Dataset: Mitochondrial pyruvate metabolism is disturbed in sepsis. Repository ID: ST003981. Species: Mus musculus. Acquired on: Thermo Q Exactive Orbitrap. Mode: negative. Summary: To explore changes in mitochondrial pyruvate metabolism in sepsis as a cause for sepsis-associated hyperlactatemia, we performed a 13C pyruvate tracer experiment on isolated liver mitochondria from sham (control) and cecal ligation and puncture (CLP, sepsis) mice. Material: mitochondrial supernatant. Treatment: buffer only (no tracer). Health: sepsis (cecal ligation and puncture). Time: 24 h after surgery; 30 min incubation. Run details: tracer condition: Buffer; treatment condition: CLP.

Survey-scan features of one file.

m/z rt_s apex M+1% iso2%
158.119 375 9.4e6 9 -
335.077 375 8.8e5 - -
240.121 375 7.2e5 - -
334.079 375 5.5e5 - -
369.923 378 4.1e5 - -
113.024 380 1.8e6 - -
370.921 381 4.1e5 - -
308.206 383 3.2e5 - -
147.030 383 2.9e5 - -
221.957 384 2.9e6 - -
220.960 384 1.7e6 7 35
176.950 386 4.1e5 - -
177.968 387 2.3e6 - -
289.895 388 3.0e5 - -
447.901 389 5.4e5 - -
174.954 391 1.1e6 - -
257.924 391 5.9e5 - -
448.899 391 5.3e5 - -
113.024 393 2.1e6 - -
147.030 393 3.1e5 - -
113.024 397 1.8e6 - -
273.031 398 6.3e5 - -
274.029 399 9.4e5 - -
156.085 400 1.9e6 - -
112.098 400 1.1e6 - -
179.073 400 9.8e5 - -
239.093 400 7.3e5 - -
139.080 400 5.4e5 - -
156.088 400 4.9e5 - -
138.074 400 4.7e5 - -
113.024 400 2.0e6 - -
155.079 400 4.2e5 - -
147.030 400 3.3e5 - -
155.002 408 7.3e6 - -
304.957 410 4.0e5 - -
147.030 411 3.0e5 - -
308.170 412 3.5e5 - -
368.152 419 6.5e5 - -
183.898 420 5.2e5 - -
234.969 422 3.0e5 - -
303.960 422 1.8e6 - -
184.896 422 1.0e6 - -
353.941 422 9.0e5 - -
211.919 422 5.8e5 - -
210.999 422 4.9e5 - -
187.010 422 3.6e5 - -
302.962 423 1.0e6 - -
155.002 423 8.2e6 - -
132.067 424 5.9e5 - -
147.030 424 3.2e5 - -
98.061 426 5.5e5 - -
229.929 428 2.9e5 - -
316.120 431 8.0e5 - -
384.965 434 3.4e5 - -
262.165 435 1.1e6 - -
190.108 435 3.0e5 - -
280.175 439 6.1e5 - -
385.962 444 3.5e5 - -
155.002 445 9.5e6 - -
140.108 451 3.0e6 - -
155.002 451 9.6e6 - -
141.019 457 3.8e5 - -
147.030 457 3.6e5 - -
234.969 457 3.0e5 - -
322.185 462 1.6e6 - -
306.191 462 4.1e5 - -
209.947 464 3.2e5 - -
234.969 471 3.2e5 - -
234.981 473 3.6e5 - -
345.274 475 3.5e5 - -
301.129 476 4.6e5 - -
354.175 476 3.5e5 - -
209.004 479 3.8e5 - -
113.024 482 2.3e6 7 -
174.947 485 3.0e5 - -
159.122 489 5.6e5 - -
318.227 491 1.3e6 - -
338.141 494 4.3e5 - -
300.126 495 3.5e6 - -
338.199 496 5.2e5 - -
326.109 497 4.1e5 - -
134.047 498 4.1e5 - -
280.167 499 3.4e5 - -
401.129 500 9.8e5 - -
283.027 501 8.1e5 - -
234.872 501 5.0e5 - -
232.978 501 2.9e5 - -
115.921 502 1.0e7 - -
134.025 503 4.0e5 - -
202.145 504 4.2e5 - -
234.969 504 3.3e5 - -
237.871 505 5.7e5 - -
156.998 505 4.8e5 - -
178.973 505 1.0e6 - -
238.869 505 6.0e5 - -
172.134 507 8.8e5 - -
173.104 507 3.1e5 - -
117.929 508 4.7e6 - -
153.056 508 1.4e6 - -
154.947 508 3.5e5 - -
102.056 508 3.2e5 - -
242.872 509 3.3e5 - -
234.970 510 3.5e5 - -
134.895 511 4.3e5 - -
301.126 511 3.7e5 - -
139.038 512 5.4e5 - -
194.906 512 3.4e5 - -
118.933 514 3.2e5 - -
114.934 515 2.1e6 - -
172.958 515 1.7e6 - -
118.927 515 1.2e6 - -
240.870 515 7.9e5 - -
236.870 515 3.5e5 - -
217.002 515 9.4e6 7 -
185.043 515 4.2e6 - -
318.978 515 7.7e5 - -
240.121 515 6.6e5 - -
213.038 515 4.5e5 - -
295.910 515 3.9e5 - -
201.025 516 3.8e6 13 5
299.005 516 1.5e6 - -
290.952 516 1.0e6 - -
175.962 516 7.4e5 - -
237.977 516 4.6e5 - -
435.946 516 4.5e5 - -
239.871 516 3.2e5 - -
94.981 516 3.0e6 - -
223.019 516 3.0e6 - -
169.012 516 1.9e6 - -
398.981 516 1.3e6 - -
305.022 516 8.8e5 - -
183.027 516 5.5e5 - -
239.945 516 4.3e5 - -
234.969 516 3.6e5 - -
223.950 516 3.5e5 - -
267.045 517 4.2e5 - -
191.984 517 4.1e5 - -
188.017 517 3.7e5 - -
171.986 517 3.3e5 - -
276.985 517 3.0e5 - -
161.914 517 7.7e5 - -
287.993 517 3.0e5 - -
213.908 518 1.2e6 - -
237.950 519 9.5e5 - -
381.007 519 2.9e5 - -
481.982 519 4.2e5 - -
232.996 520 5.8e5 - -
190.949 520 1.1e6 - -
157.012 520 1.0e6 - -
108.996 520 4.7e5 - -
192.945 520 4.2e5 - -
201.038 520 3.4e5 - -
199.028 521 4.7e5 - -
236.991 521 5.5e5 - -
203.023 521 5.3e5 - -
261.028 521 4.0e5 - -
288.898 521 3.2e5 - -
237.971 522 8.7e5 - -
345.970 522 3.3e5 - -
399.978 523 1.6e6 10 -
143.991 523 1.1e6 - -
156.991 523 9.7e5 - -
262.970 523 8.2e5 - -
238.947 523 6.1e5 - -
334.079 523 4.7e5 - -
264.965 523 3.4e5 - -
205.963 523 3.4e5 - -
234.970 523 3.2e5 - -
106.918 523 3.0e5 - -
317.975 523 1.0e7 - -
316.977 523 6.6e6 9 38
362.001 523 3.3e5 - -
270.942 524 1.1e6 - -
291.988 524 4.9e5 - -
393.962 524 4.9e5 - -
361.003 524 4.2e5 - -
344.972 524 3.3e5 - -
272.952 524 2.9e5 - -
271.939 524 6.0e6 4 4
335.077 524 8.3e5 - -
212.910 524 5.9e5 - -
400.976 524 5.4e5 - -
199.059 524 5.1e5 - -
301.980 524 5.0e5 - -
319.952 524 4.6e5 - -
192.955 524 4.1e5 - -
410.936 524 3.7e5 - -
177.958 524 3.3e5 - -
208.950 525 6.3e6 - -
238.968 525 2.9e6 - -
191.947 525 1.1e6 - -
221.955 525 7.1e5 - -
220.976 525 6.6e5 - -
233.994 525 6.3e5 - -
263.968 525 5.9e5 - -
300.983 525 4.0e5 - -
176.960 525 3.6e5 - -
156.005 525 3.5e5 - -
91.921 525 3.1e5 - -
218.980 525 1.7e6 - -
219.978 525 1.5e6 - -
240.968 525 7.7e5 - -
207.952 525 7.6e5 - -
411.934 525 5.6e5 - -
222.953 525 4.4e5 - -
320.950 525 4.2e5 - -
169.051 525 3.8e5 - -
320.970 525 3.5e5 - -
90.924 525 3.5e5 - -
202.949 525 3.3e5 - -
99.009 526 1.6e6 - -
368.152 526 1.4e6 13 -
279.001 526 6.2e5 - -
248.954 526 3.0e5 - -
249.977 526 3.0e5 - -
89.926 527 6.9e5 - -
412.932 527 4.4e5 - -
238.975 527 2.9e5 - -
127.001 528 4.4e6 3 -
318.227 529 4.6e6 17 -
304.212 530 9.5e5 - -
153.924 530 4.7e5 - -
197.913 530 3.0e5 - -
296.180 530 4.3e5 - -
192.958 530 4.2e5 - -
300.138 530 4.1e5 - -
211.929 531 8.2e6 - -
189.882 531 3.1e6 - -
213.926 531 2.7e6 - -
163.840 531 2.5e6 - -
165.837 531 2.3e6 - -
270.139 531 1.6e6 14 66
127.874 531 1.6e6 - -
197.808 531 1.5e6 - -
294.183 531 1.3e6 - -
195.811 531 1.2e6 - -
186.887 531 1.1e6 - -
70.946 531 1.0e6 - -
129.871 531 9.8e5 - -
72.943 531 9.3e5 - -
199.805 531 7.6e5 - -
164.839 531 7.0e5 - -
310.105 531 6.2e5 - -
188.884 531 6.0e5 - -
274.151 531 6.0e5 - -
255.821 531 4.8e5 - -
257.818 531 4.8e5 - -
191.879 531 4.2e5 - -
153.869 531 4.0e5 - -
131.866 531 3.3e5 - -
210.931 531 4.7e6 6 24
134.895 531 1.5e6 - -
232.087 531 1.2e6 - -
128.871 531 1.1e6 - -
321.230 531 1.0e6 19 33
214.924 531 8.0e5 - -
184.905 531 7.7e5 - -
162.842 531 6.9e5 - -
130.868 531 6.5e5 - -
94.925 531 6.4e5 - -
322.169 531 6.1e5 - -
129.869 531 5.3e5 - -
215.032 531 4.4e5 - -
324.166 531 3.8e5 - -
187.885 532 4.5e6 - -
298.141 532 1.4e6 13 -
272.154 532 8.3e5 - -
234.084 532 8.1e5 - -
167.834 532 7.1e5 - -
295.928 532 6.1e5 - -
124.895 532 5.4e5 - -
224.069 532 3.6e5 - -
195.934 532 3.3e5 - -
196.111 532 3.1e5 - -
125.892 532 4.9e5 - -
132.954 532 4.6e5 - -
330.131 532 4.0e5 - -
136.892 532 3.9e5 - -
116.972 533 2.7e6 - -
72.993 533 1.4e6 - -
130.957 533 1.4e6 - -
118.969 533 8.6e5 - -
92.928 533 7.9e5 - -
160.999 533 6.4e5 - -
292.095 533 5.4e5 - -
294.110 533 3.8e5 - -
212.087 533 3.8e5 - -
293.931 534 1.8e6 - -
194.095 534 1.6e6 10 31
210.090 534 1.1e6 - -
292.933 534 4.4e5 - -
197.022 534 4.1e5 - -
119.947 534 2.9e5 - -
99.009 535 1.6e6 - -
346.294 536 6.6e5 - -
399.978 536 7.1e5 - -
213.908 536 5.6e5 - -
204.965 538 2.0e6 - -
181.919 538 3.9e5 - -
286.967 538 3.4e5 - -
90.924 539 3.0e5 - -
287.965 539 4.5e5 - -
132.030 539 3.8e5 - -
174.002 540 7.0e5 - -
146.983 540 4.8e5 - -
247.013 540 4.7e5 - -
171.027 541 5.7e6 5 -
205.963 541 1.8e6 - -
201.038 541 1.4e6 - -
206.960 541 7.4e5 - -
139.080 542 2.9e6 - -
215.053 542 9.6e5 - -
185.012 542 7.7e5 - -
122.907 542 5.6e5 - -
253.030 542 5.5e5 - -
138.074 542 3.1e5 - -
338.141 542 6.1e5 - -
199.022 543 1.4e6 - -
147.030 543 5.7e5 - -
187.022 543 4.2e5 - -
95.025 545 3.2e5 - -
300.126 547 2.5e6 - -
128.035 547 2.3e6 - -
169.051 547 4.5e5 - -
199.028 548 5.1e5 - -
146.046 549 1.7e6 - -
147.020 549 1.0e6 - -
188.129 549 4.5e5 - -
78.959 550 1.2e6 - -
181.072 550 3.0e5 - -
264.108 552 4.0e5 - -
301.130 554 3.2e5 - -
240.121 555 3.1e5 - -
164.072 556 4.4e5 - -
119.025 557 4.9e5 - -
263.968 557 4.4e5 - -
171.020 557 3.6e5 - -
401.129 558 1.0e6 17 -
127.997 558 2.9e5 - -
146.966 559 2.9e5 - -
345.274 560 7.2e5 - -
173.104 561 3.5e5 - -
305.022 561 7.4e5 - -
130.944 562 9.0e6 - -
96.970 562 6.4e6 - -
119.035 562 6.0e6 5 -
122.025 562 5.7e6 - -
90.019 562 2.0e6 - -
99.009 562 1.8e6 - -
110.025 562 5.6e5 - -
223.019 563 2.8e6 - -
111.009 563 1.3e6 - -
178.973 563 1.0e6 - -
162.020 563 9.6e5 - -
163.004 563 3.9e5 - -
112.004 563 3.8e5 - -
149.024 563 3.7e5 - -
156.001 563 7.6e5 - -
123.009 563 4.5e5 - -
240.870 565 9.1e5 - -
158.893 568 5.4e5 - -
302.232 571 1.9e6 - -
146.966 571 4.0e5 - -
157.012 571 1.1e6 - -
156.005 571 3.2e5 - -
274.129 572 8.2e5 - -
174.113 572 1.8e6 - -
162.893 572 1.5e6 - -
145.062 572 1.3e6 - -
238.869 572 7.8e5 - -
202.903 572 5.3e5 - -
198.905 572 4.6e5 - -
143.021 572 4.1e5 - -
173.093 572 3.1e5 - -
100.004 573 6.5e5 - -
174.019 573 4.2e5 - -
146.966 574 4.1e5 - -
203.904 577 3.3e5 - -
220.898 578 3.5e5 - -
146.966 581 4.6e5 - -
267.045 582 4.9e5 - -
160.893 583 9.8e5 - -
105.019 584 7.7e5 - -
137.024 584 6.7e5 - -
109.029 584 4.2e5 - -
173.045 584 4.1e5 - -
136.991 584 3.1e5 - -
119.947 584 3.0e5 - -
169.062 584 8.8e5 - -
349.196 584 3.7e5 - -
303.236 584 3.4e5 - -
184.007 586 4.1e5 - -
237.871 586 6.3e5 - -
234.872 587 5.9e5 - -
171.030 590 1.1e6 - -
164.895 590 6.2e5 - -
185.007 591 5.6e5 - -
201.904 591 5.0e5 - -
346.221 593 3.0e5 - -
204.904 596 7.2e5 - -
